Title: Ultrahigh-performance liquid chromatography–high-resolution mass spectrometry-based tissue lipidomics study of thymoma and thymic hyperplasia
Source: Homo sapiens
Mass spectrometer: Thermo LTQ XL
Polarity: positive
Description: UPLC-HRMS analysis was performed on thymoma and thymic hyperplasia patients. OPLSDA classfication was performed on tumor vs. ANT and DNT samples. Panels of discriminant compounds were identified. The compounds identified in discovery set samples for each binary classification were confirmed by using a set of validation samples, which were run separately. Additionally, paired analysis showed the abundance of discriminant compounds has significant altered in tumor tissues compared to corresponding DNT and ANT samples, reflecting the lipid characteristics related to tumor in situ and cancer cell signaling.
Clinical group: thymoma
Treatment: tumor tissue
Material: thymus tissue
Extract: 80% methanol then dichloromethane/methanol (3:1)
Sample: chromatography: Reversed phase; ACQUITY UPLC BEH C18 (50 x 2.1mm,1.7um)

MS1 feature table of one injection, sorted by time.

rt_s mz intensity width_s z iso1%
331 807.547 9.2e4 12 1 35
331 806.632 7.0e4 5 1 56
331 807.524 5.9e4 5 1 37
331 806.510 5.8e4 12 1 52
331 806.621 4.9e4 12 1 47
331 885.532 1.5e4 8 - -
331 807.412 1.5e4 6 3 76
332 1153.716 1.1e5 9 1 51
332 201.645 3.9e4 12 2 15
332 196.863 3.5e4 6 - -
332 712.489 2.6e4 7 1 45
332 806.332 1.4e4 10 2 112
333 828.547 9.1e4 12 1 43
333 677.557 7.0e4 7 1 40
333 836.536 3.5e4 11 2 80
333 1192.314 2.7e4 13 - -
333 807.489 2.4e4 7 1 39
333 850.534 2.2e4 12 - -
333 816.539 2.1e4 8 2 101
333 428.387 2.0e4 9 - -
333 201.895 1.9e4 11 - -
333 807.694 1.9e4 12 - -
333 1170.742 1.7e4 12 1 81
333 251.143 1.7e4 11 - -
333 838.027 1.7e4 14 - -
333 807.471 1.5e4 6 - -
333 806.358 1.5e4 9 3 226
333 908.539 1.4e4 6 2 131
333 806.897 1.4e4 11 3 81
333 238.094 1.4e4 13 - -
334 121.122 1.4e5 95 - -
334 196.867 3.7e4 4 - -
334 809.594 3.4e4 9 - -
334 505.758 3.4e4 9 2 61
334 1180.314 2.9e4 10 1 117
334 875.540 2.8e4 5 2 108
334 273.493 2.5e4 14 - -
334 922.534 2.4e4 12 1 59
334 386.377 2.3e4 10 - -
334 1191.291 1.7e4 9 - -
334 198.743 1.7e4 15 - -
334 806.296 1.6e4 10 - -
334 429.320 1.6e4 10 - -
334 283.018 1.5e4 6 - -
334 806.283 1.5e4 4 2 95
334 773.530 1.4e4 7 - -
334 835.528 1.4e4 14 - -
335 311.013 1.3e5 17 - -
335 756.592 6.9e4 4 1 24
335 494.564 4.1e4 11 1 39
335 250.956 3.5e4 18 - -
335 757.521 3.4e4 17 - -
335 861.544 2.5e4 9 2 110
335 841.548 1.9e4 8 2 115
335 860.534 1.5e4 10 2 74
335 806.323 1.4e4 11 2 99
336 818.565 7.0e4 10 1 46
336 807.624 3.2e4 14 - -
336 756.502 3.1e4 16 1 47
336 780.594 2.8e4 4 - -
336 806.469 2.7e4 12 - -
336 105.042 2.6e4 11 - -
336 883.529 2.0e4 7 2 94
336 824.029 2.0e4 12 - -
336 795.512 1.9e4 9 - -
336 794.973 1.5e4 13 - -
337 1192.816 3.9e4 13 2 101
337 196.864 3.5e4 6 - -
337 1194.307 3.5e4 10 2 133
337 122.080 3.0e4 16 - -
337 834.523 2.6e4 7 - -
337 104.070 2.5e4 6 - -
337 198.746 2.1e4 10 - -
337 756.639 2.1e4 13 - -
337 1195.814 1.8e4 13 - -
337 832.558 1.8e4 10 - -
337 781.586 1.8e4 10 - -
337 848.538 1.6e4 8 2 99
337 862.531 1.4e4 5 2 88
338 738.506 1.2e5 8 1 33
338 584.559 4.0e4 10 1 32
338 1180.815 3.8e4 9 1 112
338 851.034 3.1e4 10 - -
338 780.603 1.9e4 11 - -
338 762.503 1.7e4 12 - -
338 825.525 1.6e4 4 2 111
338 480.750 1.6e4 12 2 90
338 1179.808 1.6e4 14 - -
338 780.491 1.6e4 10 - -
338 804.036 1.4e4 14 - -
339 1167.306 2.8e4 6 2 113
339 780.513 2.5e4 14 - -
339 872.519 2.2e4 12 - -
339 837.524 2.1e4 12 1 51
339 778.534 9.8e4 8 1 38
339 1182.309 3.6e4 11 - -
339 1195.314 3.0e4 11 - -
339 811.529 2.1e4 8 2 81
339 844.522 2.0e4 10 1 56
339 823.528 1.7e4 12 - -
339 1169.319 1.5e4 7 - -
339 780.622 1.5e4 6 - -
339 1170.305 1.4e4 8 - -
340 756.492 3.2e4 14 1 47
340 802.533 3.1e4 7 1 63
340 1194.327 2.8e4 13 - -
340 1169.804 2.5e4 8 - -
340 756.479 2.4e4 6 1 62
340 189.141 2.1e4 16 - -
340 756.473 1.9e4 14 1 52
340 912.510 1.7e4 9 - -
340 757.625 1.5e4 13 - -
340 794.506 1.4e4 5 - -
341 756.608 3.0e4 10 1 41
341 756.457 2.2e4 10 1 35
341 940.507 1.6e4 8 1 47
341 814.569 1.4e4 7 - -
342 785.586 4.4e4 6 1 33
343 828.607 2.8e4 10 1 52
344 692.521 1.5e5 10 1 38
344 113.107 8.0e4 9 - -
345 436.340 3.3e4 9 1 21
345 116.143 2.4e4 12 - -
345 324.216 2.2e4 6 - -
345 162.112 2.0e4 8 - -
345 117.138 1.8e4 9 - -
345 516.423 1.4e4 7 - -
345 544.455 1.4e4 9 1 31
346 174.160 7.1e4 8 - -
346 115.122 5.4e4 9 - -
346 111.091 4.8e4 8 - -
347 145.169 5.3e4 9 - -
347 756.586 3.9e4 12 - -
347 783.531 2.6e4 3 - -
347 139.122 1.6e4 10 - -
349 273.493 1.7e4 6 - -
350 817.575 4.8e4 19 - -
350 783.495 2.9e4 8 1 33
350 783.652 2.0e4 4 - -
350 810.597 7.7e4 14 1 46
350 721.584 7.3e4 8 1 40
350 804.548 5.2e4 15 1 40
350 841.574 4.4e4 21 - -
350 369.350 3.8e4 18 1 24
350 195.645 3.3e4 12 2 16
350 198.747 1.7e4 7 - -
350 783.677 1.7e4 9 1 44
350 195.895 1.5e4 13 - -
351 814.535 3.8e4 10 1 43
351 782.326 1.5e4 7 2 60
352 782.644 7.6e4 6 1 48
352 782.627 5.9e4 10 1 52
352 782.515 5.5e4 10 1 43
352 782.491 4.7e4 9 - -
352 782.656 3.8e4 11 1 50
352 782.465 2.9e4 13 1 57
352 196.860 2.3e4 5 - -
352 898.534 1.6e4 15 1 58
352 688.488 1.5e4 12 1 38
353 840.571 8.9e4 23 - -
353 826.540 2.7e4 12 1 57
353 930.603 1.4e4 12 - -
354 100.288 4.7e4 9 - -
354 715.572 2.5e4 11 - -
354 704.576 1.4e4 18 - -
355 782.661 1.7e4 10 1 62
356 866.602 1.5e4 9 1 52
357 816.572 1.1e5 21 - -
357 714.505 6.9e4 17 1 36
357 703.573 2.9e4 17 - -
358 928.587 2.2e4 19 1 61
359 540.547 4.6e4 7 1 28
359 540.554 2.5e4 7 1 38
359 624.415 1.5e4 9 1 48
360 782.518 1.9e4 5 - -
361 790.534 9.2e4 9 1 47
361 701.557 2.9e4 12 1 50
361 196.865 2.1e4 10 - -
361 652.446 1.7e4 10 1 55
361 784.508 1.4e4 13 - -
362 566.548 2.6e4 9 1 38
362 139.122 1.5e4 16 - -
362 782.604 3.1e4 13 - -
363 740.557 3.7e4 9 1 47
363 274.274 2.3e4 18 - -
364 738.505 9.5e4 10 1 35
364 810.524 4.6e4 11 1 55
364 429.403 3.5e4 12 - -
364 436.340 2.1e4 11 - -
365 814.555 5.8e4 11 1 48
365 820.581 3.8e4 13 1 46
365 742.537 1.6e4 10 1 43
366 103.111 1.6e4 38 - -
367 836.539 2.9e4 15 1 64
368 878.572 9.6e4 10 1 42
368 631.494 4.0e4 7 1 37
368 756.584 3.9e4 10 1 47
369 102.127 1.5e5 16 - -
369 766.573 1.0e5 11 1 42
369 445.366 9.9e4 7 1 17
369 430.379 6.8e4 6 1 26
369 756.601 1.7e4 12 1 42
369 756.503 1.7e4 9 1 46
370 756.530 4.1e4 12 1 49
370 429.371 3.1e4 8 - -
370 586.436 2.6e4 9 1 39
370 756.618 1.5e4 11 1 44
370 756.486 1.5e4 11 1 58
371 572.486 4.3e4 7 1 29
371 756.519 3.6e4 9 1 51
372 772.526 6.4e4 9 1 47
372 198.741 1.4e4 9 - -
373 544.455 9.2e4 9 1 31
373 790.573 5.4e4 12 1 46
373 309.314 3.7e4 10 - -
373 842.586 3.1e4 14 1 61
373 760.510 1.9e4 16 - -
374 266.284 1.1e5 10 1 14
374 808.616 6.4e4 6 1 43
374 808.524 3.2e4 6 - -
374 808.510 2.6e4 7 1 51
375 807.532 6.6e4 5 - -
375 807.622 3.6e4 15 - -
375 808.632 3.6e4 10 - -
375 806.404 1.9e4 12 3 143
375 806.385 1.8e4 7 3 135
375 807.547 1.2e5 12 1 57
375 806.660 3.8e4 14 1 49
375 806.472 3.3e4 12 1 58
375 806.373 2.1e4 9 3 117
375 806.393 2.0e4 12 3 128
375 1197.823 2.0e4 7 - -
375 922.533 2.0e4 15 - -
375 806.774 1.9e4 10 - -
375 806.276 1.6e4 12 2 125
375 844.521 1.4e4 11 1 40
375 806.903 1.4e4 4 - -
376 810.606 3.6e4 10 - -
376 201.895 2.3e4 13 2 31
376 807.660 2.0e4 13 1 67
376 807.698 1.9e4 5 1 62
376 808.682 1.8e4 10 - -
376 806.316 1.7e4 12 2 87
376 201.770 1.6e4 10 - -
376 806.325 1.4e4 14 2 100
377 764.557 1.2e5 8 1 45
377 201.645 4.3e4 14 2 42
377 810.568 2.6e4 10 - -
377 806.347 2.6e4 5 3 119
377 806.862 1.9e4 7 - -
377 807.449 1.8e4 9 1 68
377 806.291 1.6e4 11 2 123
377 807.415 1.4e4 7 1 45
378 196.860 2.9e4 31 - -
378 806.306 1.6e4 7 2 72
378 806.246 1.5e4 10 2 130
378 806.904 1.5e4 5 3 97
378 806.845 1.4e4 7 2 81
379 807.603 8.5e4 13 - -
379 807.489 2.7e4 5 - -
379 198.743 1.7e4 7 - -
380 806.613 1.3e5 9 1 57
380 806.444 2.8e4 11 1 56
380 806.757 1.9e4 8 1 50
381 790.538 8.0e4 14 1 37
381 832.548 4.2e4 12 - -
381 828.547 3.8e4 13 1 42
381 806.461 3.5e4 12 1 51
381 806.375 2.0e4 6 2 52
381 806.853 1.7e4 9 - -
382 823.507 3.5e4 9 1 53
382 833.613 3.2e4 11 1 23
383 878.615 2.5e4 12 1 80
383 807.649 1.5e4 7 - -
384 764.543 1.3e5 8 1 36
384 786.527 4.6e4 11 1 54
384 746.510 1.9e4 10 1 63
384 208.148 1.3e4 11 - -
385 736.583 1.4e4 10 1 51
386 884.612 8.5e4 8 1 42
386 842.601 5.0e4 8 1 55
386 832.558 4.7e4 9 1 40
386 1135.706 2.6e4 9 1 67
386 832.659 2.0e4 13 1 65
386 722.509 1.6e4 12 - -
386 429.403 1.6e4 7 1 34
386 716.557 1.4e4 18 - -
387 790.557 5.6e4 8 1 43
387 145.169 2.3e4 11 - -
388 174.160 3.1e4 15 - -
388 602.563 2.5e4 12 1 52
388 818.602 2.2e4 9 1 51
389 510.486 1.5e5 6 1 20
389 766.559 4.6e4 6 1 47
389 555.543 1.6e4 5 - -
389 752.519 1.4e4 10 1 54
390 703.541 4.4e4 3 1 45
390 750.561 1.8e4 10 1 43
392 816.585 2.7e4 12 1 51
394 766.571 9.8e4 9 1 41
394 773.535 3.7e4 14 1 47
394 728.516 1.8e4 6 - -
394 198.742 1.4e4 8 - -
395 725.552 4.6e4 13 1 37
395 703.784 1.9e4 13 3 75
395 704.475 1.8e4 8 1 46
395 685.564 1.6e4 17 - -
396 703.663 5.6e4 9 1 43
396 703.492 5.5e4 11 1 49
396 703.482 5.5e4 14 1 41
396 703.742 2.5e4 13 - -
396 703.372 1.9e4 7 2 55
396 1066.831 1.4e4 9 2 113
397 704.547 1.1e5 12 - -
397 703.651 5.0e4 15 1 44
397 703.472 3.9e4 14 1 58
397 707.576 3.3e4 10 - -
397 715.549 3.0e4 9 2 85
397 707.510 2.4e4 8 - -
397 156.240 2.3e4 5 - -
397 703.810 1.9e4 12 - -
397 703.346 1.4e4 12 2 97
397 176.636 1.4e4 13 - -
398 707.565 3.1e4 10 - -
398 176.021 2.1e4 11 - -
398 176.146 1.8e4 15 - -
398 904.587 1.6e4 19 - -
398 703.333 1.6e4 11 1 47
398 704.638 4.7e4 7 1 22
398 175.896 4.1e4 15 - -
398 704.621 3.6e4 14 - -
398 704.680 2.2e4 11 1 35
398 703.325 1.8e4 14 2 67
398 156.352 1.5e4 6 - -
398 703.865 1.4e4 10 3 70
398 703.946 1.4e4 9 3 70
398 703.914 1.4e4 7 3 74
399 704.598 1.3e5 14 1 22
399 704.504 1.7e4 14 - -
400 708.557 3.5e4 12 - -
400 607.611 2.5e4 14 1 36
400 703.850 1.9e4 12 - -
400 703.386 1.8e4 12 3 134
400 703.269 1.4e4 7 - -
401 703.676 4.8e4 13 - -
401 703.415 2.7e4 14 3 92
402 792.571 1.5e5 7 1 42
402 703.498 4.9e4 13 - -
402 766.538 3.5e4 5 - -
402 703.701 2.5e4 14 - -
402 703.312 1.6e4 15 - -
402 686.567 1.4e4 4 - -
403 755.049 1.4e4 9 - -
403 618.228 1.4e4 10 - -
404 536.502 5.7e4 6 1 38
404 748.525 5.4e4 9 1 44
404 185.376 2.2e4 7 - -
404 733.614 1.4e4 6 - -
405 783.494 4.9e4 14 - -
405 796.580 3.6e4 19 - -
405 818.601 2.5e4 12 1 76
405 809.565 2.2e4 3 - -
405 768.591 2.1e4 7 - -
405 767.542 2.0e4 11 - -
406 862.621 1.3e5 11 1 50
406 732.517 8.7e4 25 - -
406 196.860 4.8e4 9 - -
406 173.795 2.7e4 3 - -
406 782.283 2.7e4 12 - -
406 733.594 2.5e4 7 - -
406 784.664 2.2e4 17 1 51
406 782.216 2.1e4 9 1 56
406 782.228 2.0e4 11 - -
406 782.441 7.7e4 7 1 47
406 783.502 6.2e4 15 - -
406 782.752 3.8e4 12 - -
406 782.942 2.3e4 12 1 43
406 782.183 2.1e4 10 - -
406 782.919 2.0e4 11 3 76
406 783.841 1.9e4 11 1 55
406 782.929 1.9e4 8 3 84
406 783.934 1.7e4 8 - -
406 732.437 1.5e4 5 - -
406 732.679 1.4e4 5 - -
407 782.626 1.1e5 9 1 54
407 783.766 3.0e4 8 - -
407 782.903 2.5e4 5 2 103
407 804.547 2.5e4 13 1 57
407 783.740 2.2e4 14 1 75
407 782.877 2.2e4 14 3 84
407 782.202 1.8e4 11 1 64
407 618.216 1.7e4 6 - -
407 782.147 1.7e4 9 - -
407 784.799 1.6e4 11 - -
407 965.958 1.6e4 7 - -
407 783.853 1.6e4 11 1 68
407 783.009 1.5e4 8 - -
407 784.991 1.5e4 10 - -
407 782.064 1.4e4 7 - -
408 782.513 1.4e5 12 - -
